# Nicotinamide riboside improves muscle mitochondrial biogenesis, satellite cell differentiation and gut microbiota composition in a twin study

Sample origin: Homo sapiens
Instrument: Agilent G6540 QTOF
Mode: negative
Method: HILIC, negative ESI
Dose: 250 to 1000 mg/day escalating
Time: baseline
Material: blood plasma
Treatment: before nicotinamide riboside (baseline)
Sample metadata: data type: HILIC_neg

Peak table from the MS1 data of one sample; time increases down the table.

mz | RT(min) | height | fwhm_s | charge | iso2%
144.990 | 9.51 | 8.7e2 | 8 | - | -
306.996 | 9.51 | 8.1e2 | 39 | - | -
466.996 | 9.52 | 9.3e2 | 31 | - | -
454.998 | 9.52 | 8.4e2 | 13 | - | -
578.996 | 9.53 | 8.9e2 | 24 | - | -
554.997 | 9.56 | 9.0e2 | 32 | - | -
346.995 | 9.59 | 8.7e2 | 15 | - | -
486.994 | 9.59 | 8.1e2 | 9 | - | -
608.998 | 9.60 | 8.2e2 | 23 | - | -
294.986 | 9.61 | 9.8e2 | 35 | - | -
470.994 | 9.62 | 9.4e2 | 26 | - | -
472.997 | 9.62 | 9.1e2 | 20 | - | -
600.994 | 9.62 | 8.2e2 | 6 | - | -
374.990 | 9.63 | 1.0e3 | 20 | - | -
550.995 | 9.64 | 8.5e2 | 10 | - | -
563.000 | 9.65 | 8.0e2 | 35 | - | -
450.992 | 9.66 | 1.0e3 | 9 | - | -
174.957 | 9.67 | 8.4e2 | 10 | - | -
408.993 | 9.67 | 8.2e2 | 19 | - | -
368.995 | 9.67 | 8.1e2 | 4 | - | -
480.992 | 9.68 | 8.2e2 | 7 | - | -
436.992 | 9.69 | 8.5e2 | 19 | - | -
406.995 | 9.70 | 9.1e2 | 29 | - | -
440.997 | 9.70 | 8.6e2 | 6 | - | -
300.994 | 9.70 | 8.5e2 | 13 | - | -
598.997 | 9.70 | 8.0e2 | 13 | - | -
308.998 | 9.71 | 1.1e3 | 76 | - | -
488.997 | 9.72 | 1.0e3 | 31 | - | -
713.003 | 9.72 | 9.4e2 | 25 | 1 | -
505.000 | 9.72 | 9.3e2 | 31 | - | -
403.001 | 9.72 | 8.3e2 | 3 | - | -
468.991 | 9.75 | 9.4e2 | 19 | - | -
590.997 | 9.75 | 8.2e2 | 31 | - | -
456.995 | 9.76 | 9.6e2 | 37 | - | -
532.997 | 9.76 | 8.1e2 | 31 | - | -
620.994 | 9.76 | 8.0e2 | 33 | - | -
692.999 | 9.77 | 8.4e2 | 10 | - | -
350.995 | 9.77 | 8.3e2 | 5 | - | -
358.995 | 9.78 | 1.1e3 | 35 | - | -
418.992 | 9.78 | 1.0e3 | 12 | - | -
516.992 | 9.78 | 9.5e2 | 6 | - | -
420.993 | 9.80 | 9.8e2 | 10 | - | -
480.997 | 9.80 | 9.7e2 | 17 | - | -
534.994 | 9.80 | 9.1e2 | 20 | - | -
450.995 | 9.80 | 8.2e2 | 7 | - | -
226.994 | 9.81 | 8.2e2 | 19 | - | -
472.995 | 9.81 | 8.1e2 | 18 | - | -
350.991 | 9.82 | 1.0e3 | 4 | - | -
706.996 | 9.82 | 9.2e2 | 12 | - | -
581.000 | 9.82 | 8.9e2 | 11 | - | -
500.999 | 9.82 | 8.4e2 | 15 | - | -
619.001 | 9.83 | 8.3e2 | 14 | - | -
370.997 | 9.83 | 8.0e2 | 16 | - | -
482.996 | 9.84 | 9.3e2 | 12 | - | -
306.999 | 9.84 | 8.6e2 | 12 | - | -
508.999 | 9.84 | 8.2e2 | 15 | - | -
354.989 | 9.84 | 8.2e2 | 6 | - | -
244.991 | 9.84 | 8.0e2 | 9 | - | -
681.004 | 9.85 | 1.1e3 | 21 | - | -
268.989 | 9.85 | 9.1e2 | 23 | - | -
438.998 | 9.85 | 8.2e2 | 8 | - | -
318.983 | 9.89 | 8.2e2 | 10 | - | -
382.998 | 9.90 | 1.1e3 | 13 | - | -
458.991 | 9.90 | 8.4e2 | 48 | - | -
486.998 | 9.91 | 9.2e2 | 6 | - | -
192.990 | 9.91 | 8.3e2 | 23 | - | -
332.998 | 9.91 | 8.1e2 | 50 | - | -
378.998 | 9.93 | 8.8e2 | 3 | - | -
454.995 | 9.93 | 8.7e2 | 10 | - | -
376.993 | 9.93 | 8.6e2 | 10 | - | -
412.992 | 9.93 | 8.4e2 | 10 | - | -
430.996 | 9.93 | 8.2e2 | 7 | - | -
440.997 | 9.94 | 9.5e2 | 29 | - | -
302.987 | 9.94 | 8.8e2 | 2 | - | -
406.997 | 9.94 | 8.6e2 | 20 | - | -
530.997 | 9.94 | 8.2e2 | 8 | - | -
416.996 | 9.95 | 1.0e3 | 21 | - | -
368.993 | 9.95 | 9.9e2 | 26 | - | -
490.995 | 9.95 | 9.5e2 | 30 | - | -
518.991 | 9.97 | 8.0e2 | 9 | - | -
567.000 | 9.98 | 1.0e3 | 35 | - | -
324.992 | 9.99 | 9.8e2 | 10 | - | -
717.001 | 9.99 | 8.7e2 | 26 | - | -
392.987 | 10.00 | 9.9e2 | 12 | - | -
438.992 | 10.00 | 8.5e2 | 9 | - | -
488.995 | 10.00 | 8.5e2 | 7 | - | -
350.989 | 10.01 | 9.1e2 | 8 | - | -
470.993 | 10.02 | 9.5e2 | 13 | - | -
256.986 | 10.02 | 8.4e2 | 9 | - | -
600.990 | 10.02 | 8.3e2 | 9 | - | -
562.998 | 10.02 | 8.0e2 | 12 | - | -
506.997 | 10.03 | 8.7e2 | 7 | - | -
356.996 | 10.04 | 1.1e3 | 20 | - | -
512.995 | 10.04 | 9.5e2 | 7 | - | -
705.004 | 10.04 | 9.3e2 | 6 | - | -
228.992 | 10.04 | 8.6e2 | 26 | - | -
318.983 | 10.04 | 8.6e2 | 2 | - | -
350.994 | 10.04 | 8.4e2 | 16 | - | -
300.991 | 10.05 | 9.0e2 | 5 | - | -
569.002 | 10.06 | 8.5e2 | 12 | - | -
448.993 | 10.06 | 8.1e2 | 12 | - | -
264.994 | 10.07 | 1.1e3 | 8 | - | -
528.996 | 10.08 | 8.2e2 | 6 | - | -
444.996 | 10.09 | 8.9e2 | 18 | - | -
618.994 | 10.09 | 8.7e2 | 4 | - | -
180.987 | 10.10 | 8.6e2 | 7 | - | -
344.984 | 10.13 | 8.6e2 | 6 | - | -
514.996 | 10.13 | 8.2e2 | 12 | - | -
294.985 | 10.14 | 1.1e3 | 15 | - | -
324.993 | 10.14 | 9.6e2 | 14 | - | -
436.995 | 10.14 | 9.0e2 | 18 | - | -
302.988 | 10.14 | 8.7e2 | 17 | - | -
584.995 | 10.15 | 9.9e2 | 4 | - | -
536.999 | 10.15 | 8.8e2 | 46 | - | -
473.002 | 10.15 | 8.3e2 | 4 | - | -
390.997 | 10.17 | 9.7e2 | 12 | - | -
486.992 | 10.18 | 9.2e2 | 20 | - | -
717.012 | 10.18 | 8.7e2 | 6 | - | -
412.993 | 10.18 | 8.6e2 | 6 | - | -
625.004 | 10.18 | 8.1e2 | 18 | - | -
306.999 | 10.19 | 9.4e2 | 13 | - | -
258.999 | 10.19 | 9.1e2 | 21 | - | -
396.996 | 10.21 | 9.2e2 | 21 | - | -
226.993 | 10.21 | 9.1e2 | 14 | - | -
452.993 | 10.21 | 8.7e2 | 17 | - | -
432.995 | 10.21 | 8.6e2 | 17 | - | -
498.998 | 10.21 | 8.6e2 | 16 | - | -
483.001 | 10.21 | 8.4e2 | 7 | - | -
418.993 | 10.23 | 8.3e2 | 9 | - | -
336.990 | 10.24 | 9.9e2 | 14 | - | -
360.988 | 10.24 | 9.5e2 | 8 | - | -
442.996 | 10.24 | 8.5e2 | 16 | - | -
276.993 | 10.25 | 9.7e2 | 17 | - | -
585.001 | 10.25 | 8.9e2 | 13 | - | -
512.997 | 10.26 | 8.6e2 | 22 | - | -
417.000 | 10.26 | 8.5e2 | 10 | - | -
368.987 | 10.27 | 9.6e2 | 9 | - | -
318.984 | 10.27 | 8.8e2 | 6 | - | -
341.000 | 10.30 | 8.5e2 | 12 | - | -
428.999 | 10.30 | 8.2e2 | 4 | - | -
665.004 | 10.31 | 8.1e2 | 10 | - | -
408.992 | 10.32 | 1.2e3 | 28 | - | -
228.991 | 10.32 | 8.6e2 | 6 | - | -
450.990 | 10.35 | 9.1e2 | 13 | - | -
667.008 | 10.35 | 9.0e2 | 8 | - | -
256.988 | 10.35 | 8.9e2 | 38 | - | -
438.999 | 10.35 | 8.0e2 | 16 | - | -
280.986 | 10.36 | 9.8e2 | 4 | - | -
456.994 | 10.36 | 8.4e2 | 26 | - | -
372.997 | 10.36 | 8.1e2 | 6 | - | -
394.990 | 10.37 | 8.0e2 | 8 | - | -
226.996 | 10.38 | 9.9e2 | 4 | - | -
522.999 | 10.39 | 8.9e2 | 35 | - | -
482.996 | 10.39 | 8.6e2 | 12 | - | -
350.995 | 10.39 | 8.2e2 | 13 | - | -
464.999 | 10.39 | 8.0e2 | 37 | - | -
356.993 | 10.40 | 9.6e2 | 6 | - | -
314.990 | 10.43 | 9.0e2 | 35 | - | -
370.998 | 10.43 | 8.8e2 | 8 | - | -
432.991 | 10.44 | 8.2e2 | 13 | - | -
400.993 | 10.45 | 9.3e2 | 18 | - | -
357.000 | 10.45 | 8.3e2 | 5 | - | -
432.999 | 10.45 | 8.2e2 | 17 | - | -
462.993 | 10.46 | 8.1e2 | 8 | - | -
783.003 | 10.47 | 8.1e2 | 16 | - | -
376.989 | 10.48 | 9.3e2 | 9 | - | -
472.999 | 10.48 | 9.0e2 | 33 | - | -
436.991 | 10.48 | 8.0e2 | 10 | - | -
440.997 | 10.49 | 9.8e2 | 28 | - | -
180.989 | 10.49 | 8.8e2 | 13 | - | -
180.973 | 10.49 | 8.4e2 | 15 | - | -
412.993 | 10.49 | 8.2e2 | 10 | - | -
324.991 | 10.50 | 8.8e2 | 10 | - | -
344.982 | 10.51 | 8.5e2 | 18 | - | -
338.993 | 10.52 | 8.5e2 | 9 | - | -
386.993 | 10.52 | 8.4e2 | 12 | - | -
390.998 | 10.52 | 8.0e2 | 17 | - | -
309.000 | 10.53 | 1.0e3 | 5 | - | -
550.997 | 10.53 | 9.5e2 | 23 | - | -
396.999 | 10.53 | 8.2e2 | 9 | - | -
614.998 | 10.53 | 8.2e2 | 22 | - | -
372.998 | 10.54 | 8.4e2 | 13 | - | -
586.997 | 10.54 | 8.2e2 | 7 | - | -
344.989 | 10.55 | 1.0e3 | 5 | - | -
314.990 | 10.56 | 9.8e2 | 11 | - | -
102.976 | 10.57 | 1.1e3 | 16 | - | -
390.994 | 10.57 | 8.3e2 | 6 | - | -
552.996 | 10.58 | 8.1e2 | 17 | - | -
230.988 | 10.60 | 1.0e3 | 10 | - | -
420.996 | 10.60 | 8.6e2 | 21 | - | -
450.994 | 10.60 | 8.1e2 | 6 | - | -
523.001 | 10.61 | 9.8e2 | 7 | - | -
708.999 | 10.61 | 9.5e2 | 13 | - | -
510.999 | 10.61 | 8.6e2 | 12 | - | -
350.995 | 10.61 | 8.1e2 | 6 | - | -
376.986 | 10.62 | 1.0e3 | 10 | - | -
554.997 | 10.62 | 9.4e2 | 13 | - | -
500.999 | 10.63 | 8.2e2 | 5 | - | -
548.998 | 10.63 | 8.1e2 | 29 | - | -
622.997 | 10.63 | 8.1e2 | 21 | - | -
733.005 | 10.64 | 8.3e2 | 11 | - | -
294.984 | 10.66 | 1.1e3 | 13 | - | -
292.987 | 10.66 | 8.9e2 | 12 | - | -
344.988 | 10.68 | 8.9e2 | 7 | - | -
666.997 | 10.70 | 8.1e2 | 13 | - | -
584.997 | 10.76 | 8.4e2 | 23 | - | -
522.995 | 10.78 | 8.1e2 | 6 | - | -
424.990 | 10.79 | 1.0e3 | 6 | - | -
410.992 | 10.79 | 9.1e2 | 3 | - | -
514.998 | 10.80 | 9.5e2 | 6 | - | -
316.993 | 10.81 | 9.8e2 | 4 | - | -
646.996 | 10.82 | 9.6e2 | 4 | - | -
458.988 | 10.82 | 8.6e2 | 5 | - | -
428.998 | 10.82 | 8.4e2 | 4 | - | -
526.997 | 10.82 | 8.1e2 | 9 | - | -
570.994 | 10.83 | 9.3e2 | 14 | - | -
622.998 | 10.83 | 9.2e2 | 4 | - | -
520.999 | 10.85 | 9.6e2 | 18 | - | -
583.002 | 10.85 | 9.0e2 | 12 | - | -
695.002 | 10.85 | 9.0e2 | 4 | - | -
615.002 | 10.85 | 8.5e2 | 9 | - | -
629.006 | 10.85 | 8.3e2 | 5 | - | -
318.984 | 10.86 | 1.2e3 | 8 | - | -
336.993 | 10.86 | 8.4e2 | 17 | - | -
119.036 | 10.88 | 9.9e2 | 39 | - | -
654.999 | 10.88 | 9.5e2 | 9 | - | -
514.992 | 10.88 | 8.5e2 | 4 | - | -
312.991 | 10.88 | 8.1e2 | 12 | - | -
424.995 | 10.89 | 8.8e2 | 5 | - | -
582.994 | 10.89 | 8.5e2 | 9 | - | -
306.998 | 10.89 | 8.1e2 | 9 | - | -
745.000 | 10.90 | 1.0e3 | 15 | - | -
406.995 | 10.90 | 9.9e2 | 13 | - | -
598.995 | 10.90 | 9.5e2 | 12 | - | -
608.996 | 10.90 | 9.5e2 | 6 | - | -
242.988 | 10.90 | 9.2e2 | 45 | - | -
286.991 | 10.90 | 9.1e2 | 10 | - | -
403.001 | 10.90 | 8.7e2 | 11 | - | -
676.992 | 10.90 | 8.5e2 | 5 | - | -
596.997 | 10.91 | 9.1e2 | 9 | - | -
342.993 | 10.91 | 8.4e2 | 5 | - | -
442.989 | 10.91 | 8.4e2 | 7 | - | -
426.994 | 10.91 | 8.3e2 | 4 | - | -
659.000 | 10.91 | 8.1e2 | 10 | - | -
751.004 | 10.91 | 8.1e2 | 13 | - | -
338.997 | 10.92 | 9.4e2 | 12 | - | -
572.995 | 10.92 | 9.0e2 | 6 | - | -
635.000 | 10.92 | 8.6e2 | 17 | - | -
697.003 | 10.92 | 8.3e2 | 10 | - | -
487.002 | 10.93 | 1.1e3 | 7 | - | -
398.992 | 10.93 | 9.1e2 | 5 | - | -
703.002 | 10.94 | 1.0e3 | 7 | - | -
533.001 | 10.94 | 9.8e2 | 16 | - | -
364.999 | 10.94 | 9.5e2 | 7 | - | -
454.998 | 10.94 | 9.4e2 | 12 | - | -
348.992 | 10.94 | 8.4e2 | 19 | - | -
456.989 | 10.94 | 8.3e2 | 6 | - | -
590.993 | 10.94 | 8.2e2 | 8 | - | -
630.995 | 10.95 | 1.1e3 | 9 | - | -
380.997 | 10.95 | 9.5e2 | 15 | - | -
857.000 | 10.95 | 9.2e2 | 11 | - | -
765.010 | 10.95 | 8.8e2 | 6 | - | -
456.997 | 10.96 | 1.2e3 | 41 | - | -
388.995 | 10.96 | 1.1e3 | 15 | - | -
650.998 | 10.96 | 9.9e2 | 21 | - | -
320.999 | 10.96 | 8.7e2 | 6 | - | -
341.001 | 10.97 | 1.2e3 | 16 | - | -
713.008 | 10.97 | 1.1e3 | 19 | - | -
547.002 | 10.97 | 1.1e3 | 21 | - | -
675.000 | 10.97 | 1.1e3 | 15 | - | -
415.002 | 10.97 | 1.0e3 | 7 | - | -
554.991 | 10.97 | 9.9e2 | 7 | - | -
696.992 | 10.97 | 8.9e2 | 3 | - | -
883.008 | 10.97 | 8.7e2 | 18 | - | -
694.992 | 10.97 | 8.6e2 | 4 | - | -
286.985 | 10.97 | 8.6e2 | 10 | - | -
718.999 | 10.97 | 8.4e2 | 18 | - | -
761.001 | 10.97 | 8.1e2 | 13 | - | -
537.001 | 10.98 | 1.3e3 | 13 | - | -
444.988 | 10.98 | 1.1e3 | 12 | - | -
342.988 | 10.98 | 1.1e3 | 13 | - | -
338.993 | 10.98 | 1.0e3 | 3 | - | -
486.998 | 10.98 | 9.9e2 | 2 | - | -
607.002 | 10.98 | 9.8e2 | 16 | - | -
588.996 | 10.98 | 9.4e2 | 18 | - | -
899.001 | 10.98 | 9.3e2 | 9 | - | -
629.007 | 10.98 | 8.9e2 | 4 | - | -
442.999 | 10.98 | 8.3e2 | 7 | - | -
266.993 | 10.98 | 8.0e2 | 6 | - | -
518.994 | 10.99 | 1.1e3 | 20 | - | -
382.999 | 10.99 | 1.1e3 | 11 | - | -
654.993 | 10.99 | 1.0e3 | 13 | - | -
745.009 | 10.99 | 9.8e2 | 9 | - | -
527.001 | 10.99 | 9.7e2 | 9 | - | -
278.992 | 10.99 | 8.6e2 | 11 | - | -
394.991 | 11.00 | 1.3e3 | 7 | - | -
538.998 | 11.00 | 1.2e3 | 12 | - | -
711.005 | 11.00 | 1.1e3 | 24 | - | -
689.002 | 11.00 | 1.1e3 | 38 | - | -
544.995 | 11.00 | 1.1e3 | 11 | - | -
392.991 | 11.00 | 1.1e3 | 10 | - | -
686.996 | 11.00 | 9.9e2 | 21 | - | -
586.999 | 11.00 | 9.8e2 | 17 | - | -
672.997 | 11.00 | 9.4e2 | 12 | - | -
705.010 | 11.00 | 9.3e2 | 5 | - | -
778.998 | 11.00 | 8.1e2 | 14 | - | -
396.989 | 11.01 | 1.2e3 | 4 | - | -
434.992 | 11.01 | 1.1e3 | 12 | - | -
594.988 | 11.01 | 1.1e3 | 6 | - | -
564.998 | 11.01 | 1.0e3 | 9 | - | -
256.987 | 11.01 | 1.0e3 | 18 | - | -
240.993 | 11.01 | 8.9e2 | 4 | - | -
769.005 | 11.01 | 8.4e2 | 13 | - | -
838.998 | 11.01 | 8.3e2 | 6 | - | -
652.994 | 11.01 | 8.0e2 | 4 | - | -
372.996 | 11.02 | 1.2e3 | 21 | - | -
478.998 | 11.02 | 1.2e3 | 13 | - | -
620.998 | 11.02 | 1.2e3 | 17 | - | -
492.994 | 11.02 | 1.2e3 | 39 | - | -
655.003 | 11.02 | 1.0e3 | 7 | - | -
959.008 | 11.02 | 9.3e2 | 32 | - | -
609.003 | 11.02 | 8.8e2 | 6 | - | -
700.998 | 11.02 | 8.1e2 | 13 | - | -
568.997 | 11.03 | 1.2e3 | 39 | - | -
476.994 | 11.03 | 1.1e3 | 9 | - | -
799.004 | 11.03 | 1.1e3 | 7 | - | -
597.004 | 11.03 | 1.1e3 | 15 | - | -
524.992 | 11.03 | 1.0e3 | 4 | - | -
801.012 | 11.03 | 1.0e3 | 6 | - | -
682.992 | 11.03 | 1.0e3 | 15 | - | -
246.982 | 11.03 | 1.0e3 | 14 | - | -
681.001 | 11.03 | 9.5e2 | 10 | - | -
734.993 | 11.03 | 9.1e2 | 4 | - | -
668.994 | 11.03 | 9.1e2 | 2 | - | -
793.004 | 11.03 | 8.2e2 | 21 | - | -
879.007 | 11.03 | 8.0e2 | 18 | - | -
384.993 | 11.04 | 1.3e3 | 13 | - | -
346.995 | 11.04 | 1.2e3 | 22 | - | -
494.991 | 11.04 | 1.2e3 | 18 | - | -
180.989 | 11.04 | 1.2e3 | 30 | - | -
286.993 | 11.04 | 1.1e3 | 7 | - | -
434.999 | 11.04 | 1.0e3 | 5 | - | -
632.994 | 11.04 | 1.0e3 | 4 | - | -
570.996 | 11.04 | 1.0e3 | 15 | - | -
598.999 | 11.04 | 1.0e3 | 15 | - | -
789.008 | 11.04 | 9.9e2 | 12 | - | -
827.000 | 11.04 | 9.4e2 | 37 | - | -
839.009 | 11.04 | 9.3e2 | 14 | - | -
782.998 | 11.04 | 9.3e2 | 4 | - | -
236.980 | 11.04 | 9.2e2 | 19 | - | -
722.996 | 11.04 | 8.8e2 | 12 | - | -
951.008 | 11.04 | 8.8e2 | 39 | - | -
428.993 | 11.04 | 8.1e2 | 12 | - | -
667.000 | 11.04 | 8.0e2 | 15 | - | -
657.001 | 11.05 | 1.1e3 | 14 | - | -
671.001 | 11.05 | 1.0e3 | 15 | - | -
764.996 | 11.05 | 1.0e3 | 5 | - | -
258.999 | 11.05 | 9.2e2 | 21 | - | -
873.013 | 11.05 | 8.7e2 | 7 | - | -
729.005 | 11.06 | 1.2e3 | 9 | - | -
825.011 | 11.06 | 9.5e2 | 24 | - | -
382.994 | 11.06 | 9.2e2 | 4 | - | -
322.997 | 11.07 | 1.3e3 | 36 | - | -
447.000 | 11.07 | 1.2e3 | 6 | - | -
442.994 | 11.07 | 1.1e3 | 6 | - | -
625.007 | 11.07 | 1.0e3 | 8 | - | -
721.000 | 11.07 | 9.9e2 | 13 | - | -
364.996 | 11.07 | 9.8e2 | 10 | - | -
737.003 | 11.07 | 9.7e2 | 23 | - | -
922.998 | 11.07 | 8.6e2 | 9 | - | -
438.998 | 11.08 | 1.3e3 | 6 | - | -
719.004 | 11.08 | 1.2e3 | 37 | - | -
466.999 | 11.08 | 1.2e3 | 6 | - | -
282.999 | 11.08 | 1.1e3 | 34 | - | -
589.002 | 11.08 | 1.1e3 | 6 | - | -
330.993 | 11.08 | 9.2e2 | 6 | - | -
799.015 | 11.08 | 8.4e2 | 6 | - | -
500.989 | 11.09 | 1.2e3 | 12 | - | -
691.001 | 11.09 | 1.1e3 | 25 | - | -
706.997 | 11.09 | 1.0e3 | 21 | - | -
861.006 | 11.09 | 9.9e2 | 28 | - | -
655.003 | 11.09 | 9.8e2 | 7 | - | -
809.008 | 11.09 | 9.2e2 | 23 | - | -
705.008 | 11.09 | 8.9e2 | 5 | - | -
461.001 | 11.09 | 8.8e2 | 10 | - | -
735.008 | 11.09 | 8.7e2 | 15 | - | -
488.997 | 11.10 | 1.2e3 | 21 | - | -
703.004 | 11.10 | 1.2e3 | 32 | - | -
296.998 | 11.10 | 1.2e3 | 15 | - | -
378.991 | 11.10 | 1.1e3 | 13 | - | -
787.003 | 11.10 | 1.0e3 | 29 | - | -
739.005 | 11.10 | 9.2e2 | 9 | - | -
742.998 | 11.10 | 9.1e2 | 5 | - | -
977.008 | 11.10 | 8.3e2 | 13 | - | -
386.991 | 11.11 | 1.3e3 | 8 | - | -
452.996 | 11.11 | 1.3e3 | 20 | - | -
717.002 | 11.11 | 1.2e3 | 34 | - | -
633.003 | 11.11 | 1.1e3 | 8 | - | -
677.000 | 11.11 | 1.1e3 | 10 | - | -
310.994 | 11.11 | 1.1e3 | 22 | - | -
